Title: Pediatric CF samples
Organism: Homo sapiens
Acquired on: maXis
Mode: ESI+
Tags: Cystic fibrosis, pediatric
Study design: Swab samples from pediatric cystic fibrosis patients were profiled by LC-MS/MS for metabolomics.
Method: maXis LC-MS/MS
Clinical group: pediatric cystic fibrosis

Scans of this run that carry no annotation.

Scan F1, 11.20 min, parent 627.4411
(115.075,90%), (157.123,51%), (175.134,100%), (186.124,63%), (211.091,42%), (215.143,30%), (215.164,38%), (233.174,99%), (277.215,31%), (279.232,40%), (291.231,27%), (307.262,64%), (309.276,30%), (325.195,42%), (331.208,38%), (331.249,32%), (343.229,36%), (373.232,30%), (389.250,58%), (409.267,28%), (411.268,28%), (438.292,34%), (445.277,39%), (447.283,80%), (493.385,41%), (496.839,27%), (503.328,45%), (505.328,69%), (506.355,30%), (545.358,27%), (563.372,75%), (564.380,45%), (621.424,33%), (624.515,39%), (625.481,88%)

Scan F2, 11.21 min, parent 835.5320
(309.276,14%), (365.134,69%), (366.136,17%), (493.384,100%), (494.390,35%), (495.386,5%), (833.697,3%)

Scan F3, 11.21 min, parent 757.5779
(137.122,3%), (184.070,16%), (196.073,3%), (217.187,3%), (227.162,3%), (227.206,12%), (228.203,10%), (239.136,3%), (283.266,3%), (298.224,3%), (309.276,5%), (313.346,3%), (315.155,3%), (320.231,3%), (323.227,3%), (323.364,3%), (347.145,3%), (353.292,3%), (367.116,3%), (389.278,3%), (411.360,5%), (446.229,3%), (470.272,3%), (513.311,3%), (518.378,3%), (619.527,4%), (630.456,4%), (715.600,3%), (753.561,5%), (753.615,12%), (754.537,5%), (754.582,6%), (754.614,9%), (755.545,6%), (755.625,7%), (757.578,100%)

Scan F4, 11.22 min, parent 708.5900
(133.085,4%), (227.200,100%), (228.205,18%), (309.280,3%), (311.294,8%), (365.133,31%), (366.136,6%), (453.301,3%), (705.551,4%), (708.584,65%)

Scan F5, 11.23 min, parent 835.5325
(309.277,10%), (365.135,63%), (366.138,15%), (367.148,4%), (381.258,4%), (493.386,100%), (494.388,33%), (495.392,6%), (764.584,4%), (832.664,4%), (833.701,5%)

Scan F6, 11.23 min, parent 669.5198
(95.090,5%), (102.067,4%), (135.084,3%), (149.136,4%), (151.114,4%), (167.076,3%), (217.136,3%), (228.202,13%), (229.202,3%), (232.179,3%), (248.139,3%), (259.132,3%), (261.147,3%), (323.202,4%), (323.258,11%), (325.197,13%), (365.133,16%), (366.138,4%), (367.221,3%), (383.204,3%), (385.194,4%), (385.236,10%), (387.220,4%), (387.244,7%), (388.253,4%), (401.228,7%), (409.253,3%), (415.273,4%), (494.377,3%), (524.407,3%), (553.371,3%), (665.547,5%), (666.567,11%), (667.487,12%), (667.539,16%), (669.522,100%)

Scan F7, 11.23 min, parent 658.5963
(249.110,6%), (267.243,3%), (276.145,3%), (282.280,4%), (301.185,5%), (309.278,100%), (310.280,13%), (311.290,18%), (312.300,5%), (319.185,3%), (345.210,10%), (398.410,4%), (401.237,4%), (403.242,7%), (593.452,3%), (655.494,5%), (656.504,8%)

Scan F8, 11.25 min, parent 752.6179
(227.200,100%), (228.204,14%), (310.281,3%), (749.572,13%), (750.577,6%), (752.609,39%)

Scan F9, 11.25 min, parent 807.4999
(283.262,16%), (337.103,25%), (338.105,10%), (381.262,3%), (493.385,100%), (494.389,32%), (495.387,4%)

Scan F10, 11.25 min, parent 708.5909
(227.200,100%), (228.205,15%), (312.296,4%), (365.135,26%), (366.141,6%)

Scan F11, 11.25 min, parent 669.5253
(98.067,3%), (135.122,3%), (179.144,2%), (189.167,4%), (225.051,3%), (227.174,4%), (227.214,5%), (228.195,2%), (260.181,3%), (283.268,2%), (307.267,3%), (323.254,10%), (324.266,3%), (325.195,10%), (337.096,3%), (351.008,3%), (365.135,8%), (366.137,6%), (385.194,9%), (385.232,11%), (387.250,4%), (388.262,4%), (401.225,4%), (424.361,3%), (601.455,2%), (605.447,3%), (622.418,3%), (624.489,3%), (628.480,3%), (666.458,3%), (666.524,7%), (666.570,8%), (666.812,4%), (667.481,9%), (667.553,16%), (669.526,100%)

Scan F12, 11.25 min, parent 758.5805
(97.103,4%), (110.070,4%), (113.063,5%), (166.103,5%), (184.075,38%), (221.108,5%), (227.202,12%), (272.840,5%), (283.171,5%), (283.264,11%), (289.283,4%), (307.261,10%), (323.256,10%), (329.317,4%), (343.182,5%), (362.294,4%), (366.343,6%), (397.389,5%), (404.249,5%), (411.374,9%), (416.372,5%), (419.239,5%), (443.287,5%), (444.861,5%), (446.228,8%), (501.269,5%), (539.294,5%), (725.572,6%), (730.469,5%), (753.535,6%), (754.615,8%), (755.560,8%), (755.615,9%), (756.536,10%), (756.588,5%), (758.582,100%)

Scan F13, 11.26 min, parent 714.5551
(86.061,6%), (93.069,6%), (123.117,8%), (125.095,6%), (151.144,11%), (153.105,6%), (163.147,6%), (228.200,5%), (229.145,9%), (229.202,6%), (233.074,6%), (239.146,9%), (295.254,8%), (307.261,14%), (309.280,11%), (311.275,6%), (317.217,6%), (317.304,6%), (323.257,28%), (357.233,6%), (403.249,6%), (420.240,6%), (423.367,6%), (443.255,8%), (443.356,7%), (457.290,9%), (459.278,6%), (644.522,6%), (645.490,6%), (646.444,9%), (646.513,5%), (647.544,5%), (711.490,6%), (711.535,7%), (712.546,15%), (714.552,100%)

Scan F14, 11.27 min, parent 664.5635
(187.144,4%), (195.104,4%), (227.200,100%), (228.205,8%), (255.222,4%), (271.261,5%), (312.299,4%), (359.276,3%), (365.134,8%), (377.225,3%), (383.210,3%), (599.459,3%), (600.467,4%), (661.473,11%), (661.557,4%), (662.531,3%), (664.556,63%)

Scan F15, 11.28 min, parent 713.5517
(89.059,4%), (97.096,3%), (123.042,4%), (123.120,3%), (173.110,4%), (177.123,3%), (183.118,3%), (193.127,3%), (226.118,3%), (226.187,3%), (227.201,17%), (228.203,8%), (229.206,5%), (233.169,5%), (265.247,4%), (320.215,3%), (323.257,9%), (335.181,3%), (337.096,3%), (341.130,3%), (395.255,3%), (403.243,4%), (415.255,4%), (427.302,3%), (429.256,3%), (443.339,4%), (459.388,3%), (505.360,3%), (625.427,3%), (709.554,3%), (709.604,4%), (710.499,4%), (710.602,17%), (711.513,12%), (711.577,7%), (713.549,100%)

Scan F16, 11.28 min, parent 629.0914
(115.079,7%), (117.091,17%), (175.133,24%), (186.126,7%), (233.176,16%), (283.262,100%), (284.261,7%), (291.215,13%), (307.264,23%), (308.267,6%), (309.272,8%), (329.191,7%), (380.245,6%), (380.752,8%), (389.248,41%), (409.266,18%), (409.766,8%), (445.274,12%), (447.287,38%), (448.284,8%), (467.307,10%), (467.813,6%), (496.328,8%), (496.826,8%), (503.321,11%), (505.334,22%), (506.333,11%), (563.379,22%), (564.375,12%), (612.915,7%), (621.417,21%), (622.421,15%), (625.499,14%), (626.488,17%), (627.454,20%), (629.092,77%)

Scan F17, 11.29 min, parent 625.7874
(115.076,33%), (117.091,40%), (137.107,16%), (157.123,38%), (175.131,38%), (186.124,20%), (215.161,22%), (233.173,100%), (234.178,16%), (244.164,17%), (255.159,17%), (273.186,12%), (291.216,29%), (313.196,12%), (331.211,16%), (349.258,13%), (351.227,14%), (371.244,17%), (389.251,53%), (390.254,21%), (409.265,19%), (438.787,14%), (447.290,73%), (448.294,16%), (467.310,16%), (503.320,15%), (505.335,72%), (506.345,13%), (561.358,20%), (563.377,51%), (564.380,21%), (619.403,17%), (621.414,76%), (622.417,18%), (623.464,12%), (623.520,13%)

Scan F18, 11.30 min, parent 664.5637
(195.140,3%), (227.200,100%), (228.204,18%), (365.138,5%), (383.219,6%), (509.394,4%), (510.401,4%), (599.468,4%), (661.488,5%), (662.479,4%), (664.556,57%)

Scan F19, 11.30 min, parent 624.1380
(87.045,21%), (108.088,21%), (115.076,47%), (117.091,48%), (157.122,41%), (166.127,15%), (175.133,68%), (186.124,42%), (215.141,33%), (227.198,54%), (228.203,17%), (233.174,78%), (234.178,15%), (291.213,34%), (293.184,16%), (309.232,18%), (313.199,20%), (331.214,14%), (351.227,13%), (367.263,23%), (380.247,31%), (389.254,80%), (447.293,100%), (448.291,20%), (467.300,16%), (503.317,26%), (505.333,59%), (506.342,22%), (545.361,15%), (563.378,86%), (564.374,28%), (621.420,92%), (621.548,42%), (622.426,22%), (622.469,16%), (622.500,14%)

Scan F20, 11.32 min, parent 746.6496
(309.277,100%), (310.283,13%), (311.291,9%), (409.267,5%), (438.286,6%), (467.304,5%), (496.327,5%), (525.850,4%), (737.499,5%), (743.541,4%), (744.519,3%), (744.580,3%), (744.844,12%), (746.642,9%)

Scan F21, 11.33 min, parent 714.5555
(95.078,4%), (124.092,4%), (149.135,7%), (189.123,4%), (228.204,6%), (232.903,4%), (245.136,5%), (248.255,5%), (277.213,5%), (283.267,14%), (284.247,4%), (295.114,7%), (307.258,14%), (309.278,7%), (313.129,4%), (315.158,4%), (317.210,8%), (323.258,17%), (337.114,4%), (343.239,5%), (361.198,5%), (396.365,4%), (401.228,4%), (410.354,4%), (429.257,4%), (431.273,4%), (431.326,6%), (455.311,7%), (647.459,4%), (676.575,4%), (710.479,4%), (711.517,11%), (711.583,8%), (712.517,7%), (712.588,7%), (714.555,100%)

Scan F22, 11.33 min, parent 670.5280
(121.102,5%), (125.096,5%), (141.165,5%), (145.063,5%), (151.115,6%), (189.089,4%), (251.241,5%), (289.190,4%), (307.260,15%), (308.259,5%), (309.282,6%), (311.299,5%), (323.258,13%), (324.249,4%), (325.194,8%), (349.240,5%), (359.195,4%), (365.139,9%), (366.134,7%), (375.229,6%), (383.214,14%), (384.221,8%), (385.198,4%), (385.231,11%), (387.251,22%), (388.254,5%), (395.285,4%), (413.304,5%), (501.316,4%), (599.463,7%), (628.718,4%), (667.484,12%), (667.530,10%), (668.487,6%), (668.544,9%), (670.533,100%)

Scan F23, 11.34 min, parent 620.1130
(87.043,3%), (99.046,3%), (117.093,11%), (127.075,4%), (151.178,4%), (157.121,10%), (159.135,5%), (175.130,11%), (201.120,4%), (215.146,3%), (227.198,100%), (228.205,7%), (233.172,6%), (244.160,5%), (255.231,5%), (271.230,3%), (271.267,4%), (302.210,4%), (307.182,15%), (311.295,8%), (322.190,3%), (331.216,5%), (349.259,7%), (363.275,4%), (389.238,6%), (395.363,5%), (410.264,7%), (439.290,3%), (447.293,5%), (448.285,4%), (483.343,3%), (496.329,3%), (505.335,5%), (564.371,5%), (617.473,11%), (618.455,5%)

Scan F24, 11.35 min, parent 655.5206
(84.044,3%), (106.050,6%), (121.101,4%), (145.060,3%), (149.063,5%), (158.967,4%), (252.239,5%), (280.265,4%), (301.208,3%), (308.257,6%), (309.278,100%), (310.277,8%), (327.270,3%), (337.103,15%), (338.105,11%), (339.127,7%), (343.185,3%), (345.198,8%), (345.234,4%), (361.238,4%), (369.233,6%), (372.222,3%), (385.233,5%), (387.248,5%), (528.314,3%), (629.424,5%), (652.549,4%), (653.549,5%)

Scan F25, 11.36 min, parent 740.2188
(115.076,23%), (117.090,59%), (157.121,40%), (166.128,18%), (175.133,100%), (186.123,44%), (233.175,98%), (244.167,15%), (267.170,22%), (273.189,16%), (291.214,19%), (309.225,17%), (309.276,19%), (349.260,15%), (351.227,14%), (389.251,31%), (397.380,13%), (407.299,14%), (438.286,18%), (447.296,28%), (483.342,16%), (496.327,16%), (505.335,42%), (506.343,23%), (525.365,14%), (563.379,31%), (564.374,29%), (619.412,15%), (621.419,29%), (670.458,18%), (679.449,38%), (680.465,13%), (737.502,50%), (737.616,17%), (738.497,25%), (738.555,19%)

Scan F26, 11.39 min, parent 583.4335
(107.086,5%), (123.123,6%), (139.113,4%), (151.074,5%), (161.138,7%), (163.103,4%), (227.169,5%), (239.142,10%), (251.157,5%), (263.204,6%), (269.226,4%), (270.227,6%), (273.134,4%), (281.218,4%), (287.237,6%), (289.158,6%), (298.152,9%), (299.159,14%), (301.172,18%), (301.202,4%), (302.186,6%), (303.198,8%), (319.147,4%), (329.210,8%), (329.238,5%), (333.231,4%), (379.253,7%), (409.389,6%), (411.376,5%), (517.336,4%), (523.409,14%), (524.408,10%), (525.416,6%), (581.419,10%), (581.473,100%), (583.431,8%)

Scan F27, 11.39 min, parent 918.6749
(99.079,30%), (115.074,26%), (117.090,83%), (145.091,19%), (157.118,32%), (159.139,21%), (175.133,100%), (186.121,27%), (215.144,21%), (233.178,44%), (244.169,29%), (270.707,33%), (273.211,20%), (291.213,30%), (321.246,22%), (329.195,20%), (349.766,20%), (350.258,22%), (365.135,31%), (367.269,21%), (407.301,43%), (408.298,22%), (418.282,19%), (556.407,20%), (556.435,27%), (598.483,22%), (621.424,39%), (643.462,20%), (737.503,23%), (914.646,28%), (915.128,28%), (915.663,46%), (915.700,47%), (916.615,96%), (916.713,31%), (917.119,65%)

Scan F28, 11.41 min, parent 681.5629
(111.080,2%), (183.102,2%), (209.117,2%), (223.128,1%), (243.101,1%), (267.156,1%), (283.263,5%), (284.266,6%), (285.268,5%), (337.103,16%), (338.111,3%), (339.105,2%), (343.221,1%), (361.238,4%), (365.135,40%), (366.138,13%), (401.236,4%), (678.541,4%), (679.544,14%), (681.563,100%)

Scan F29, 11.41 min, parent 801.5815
(117.092,7%), (121.092,6%), (158.959,9%), (187.153,9%), (205.082,6%), (208.136,7%), (227.206,10%), (241.209,9%), (245.184,6%), (267.162,11%), (279.091,8%), (289.149,7%), (291.231,7%), (291.268,7%), (298.208,7%), (309.279,8%), (311.180,7%), (319.179,7%), (335.220,8%), (362.314,7%), (403.249,7%), (415.223,9%), (429.324,7%), (485.300,9%), (489.349,18%), (505.341,6%), (545.347,12%), (598.435,7%), (620.583,7%), (629.472,6%), (662.532,10%), (797.612,16%), (798.539,7%), (798.656,13%), (799.574,69%), (801.587,100%)

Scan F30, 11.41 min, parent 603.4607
(97.096,6%), (119.085,12%), (133.098,8%), (149.095,5%), (171.125,6%), (189.081,7%), (210.106,7%), (235.197,5%), (239.164,5%), (254.058,6%), (261.113,5%), (266.137,5%), (283.264,11%), (297.300,9%), (305.168,20%), (309.295,6%), (317.173,13%), (317.256,6%), (319.188,100%), (319.233,6%), (320.184,20%), (321.189,8%), (321.233,9%), (347.215,8%), (347.255,8%), (348.221,6%), (365.139,32%), (367.143,7%), (376.258,5%), (443.353,10%), (529.445,6%), (551.480,7%), (601.315,7%), (601.471,28%), (601.536,10%), (603.461,38%)

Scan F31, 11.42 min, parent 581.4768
(103.039,4%), (117.073,6%), (123.119,5%), (133.103,14%), (138.103,5%), (139.114,7%), (141.089,5%), (145.101,6%), (148.089,5%), (196.178,6%), (197.089,4%), (199.151,6%), (228.211,4%), (239.132,4%), (248.240,4%), (267.164,6%), (269.225,5%), (270.166,4%), (271.133,5%), (282.281,7%), (283.167,4%), (299.160,8%), (301.171,5%), (305.249,6%), (307.261,5%), (315.240,6%), (323.265,9%), (355.267,5%), (373.321,4%), (411.380,5%), (463.351,4%), (517.352,5%), (523.407,8%), (579.396,6%), (579.462,15%), (581.477,100%)

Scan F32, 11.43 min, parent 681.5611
(135.115,2%), (283.257,3%), (284.263,6%), (285.263,2%), (337.104,15%), (338.107,3%), (361.237,4%), (365.135,46%), (366.139,9%), (367.137,2%), (385.236,2%), (399.208,2%), (401.230,7%), (611.465,2%), (643.471,1%), (678.505,2%), (678.545,2%), (679.470,4%), (679.546,13%), (681.561,100%)

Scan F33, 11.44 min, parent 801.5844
(127.146,6%), (148.117,6%), (157.102,6%), (175.140,7%), (176.083,7%), (177.117,7%), (199.004,6%), (209.152,6%), (225.121,7%), (233.175,8%), (263.963,6%), (269.177,6%), (309.272,6%), (310.243,6%), (319.180,8%), (327.231,6%), (337.106,8%), (371.240,11%), (412.419,6%), (431.226,6%), (438.267,7%), (443.353,8%), (509.405,6%), (514.332,7%), (525.227,6%), (549.432,8%), (559.438,6%), (594.338,6%), (612.410,8%), (727.505,6%), (734.660,9%), (795.536,16%), (797.607,13%), (798.601,18%), (799.571,36%), (801.582,100%)

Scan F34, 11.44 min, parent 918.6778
(115.073,33%), (117.092,69%), (157.123,21%), (159.135,34%), (173.096,17%), (175.133,86%), (233.182,23%), (282.197,18%), (289.200,29%), (291.212,45%), (349.255,46%), (355.270,21%), (366.145,22%), (389.255,20%), (407.293,24%), (425.309,30%), (465.395,20%), (475.288,21%), (482.368,24%), (485.331,18%), (503.322,19%), (541.399,26%), (563.378,39%), (601.455,18%), (621.415,18%), (677.434,18%), (679.474,25%), (732.551,33%), (737.514,31%), (852.627,27%), (853.585,28%), (914.643,32%), (915.680,100%), (915.759,22%), (916.633,47%), (916.709,34%)

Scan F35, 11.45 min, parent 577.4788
(97.065,4%), (120.091,4%), (133.106,10%), (137.098,4%), (149.128,3%), (151.113,4%), (159.114,4%), (165.088,9%), (177.111,3%), (179.107,3%), (183.103,10%), (185.078,4%), (186.079,4%), (189.168,3%), (205.116,4%), (227.202,100%), (228.205,16%), (235.122,4%), (255.212,3%), (263.158,3%), (269.130,4%), (283.159,4%), (289.168,6%), (290.186,6%), (297.126,5%), (320.221,4%), (321.235,7%), (337.110,8%), (338.112,11%), (358.267,4%), (365.133,13%), (366.135,6%), (419.356,4%), (575.370,15%), (575.473,17%), (577.477,41%)

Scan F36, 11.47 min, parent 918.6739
(87.047,33%), (99.080,45%), (117.092,67%), (126.102,30%), (157.124,55%), (159.136,38%), (175.128,52%), (195.146,29%), (233.174,48%), (244.167,39%), (270.708,37%), (291.213,100%), (293.172,28%), (304.223,32%), (337.101,39%), (349.261,39%), (353.238,29%), (365.140,55%), (389.258,29%), (448.285,29%), (498.391,32%), (523.372,43%), (563.374,65%), (617.415,46%), (621.398,41%), (674.511,30%), (704.495,28%), (770.596,30%), (848.638,30%), (852.624,40%), (914.687,34%), (915.667,95%), (916.545,28%), (916.613,65%), (916.678,61%), (918.682,40%)

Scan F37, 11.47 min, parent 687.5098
(255.085,3%), (283.261,3%), (401.228,100%), (402.231,13%), (403.239,13%), (683.552,3%), (684.473,4%), (684.548,6%), (685.500,56%), (685.587,6%), (687.500,10%)

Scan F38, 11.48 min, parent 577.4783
(133.102,5%), (139.076,3%), (145.104,4%), (147.085,3%), (166.097,3%), (183.100,14%), (199.146,4%), (227.198,100%), (228.203,13%), (233.075,4%), (237.146,3%), (261.142,3%), (263.143,4%), (311.246,4%), (319.220,14%), (320.224,3%), (337.105,19%), (338.111,4%), (365.139,4%), (366.133,4%), (395.264,3%), (575.466,26%), (577.478,43%)

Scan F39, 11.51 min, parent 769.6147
(115.064,7%), (117.088,7%), (123.090,7%), (133.097,6%), (146.110,9%), (160.965,6%), (184.075,16%), (198.140,7%), (227.144,9%), (227.200,17%), (271.163,7%), (283.264,21%), (284.267,10%), (285.268,7%), (315.292,7%), (317.170,6%), (331.283,7%), (337.102,8%), (369.229,9%), (398.393,7%), (399.250,6%), (423.360,6%), (429.259,7%), (458.254,6%), (485.297,13%), (487.296,9%), (498.354,8%), (513.356,7%), (634.524,11%), (643.454,11%), (704.591,9%), (746.199,7%), (765.610,8%), (766.602,7%), (767.583,40%), (769.612,100%)

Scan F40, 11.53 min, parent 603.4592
(119.079,3%), (201.085,3%), (261.175,3%), (317.172,5%), (319.186,100%), (320.193,21%), (321.236,4%), (344.229,6%), (346.247,4%), (365.141,7%), (410.982,3%), (421.171,3%), (600.464,5%), (601.444,5%), (601.482,21%), (603.455,32%)
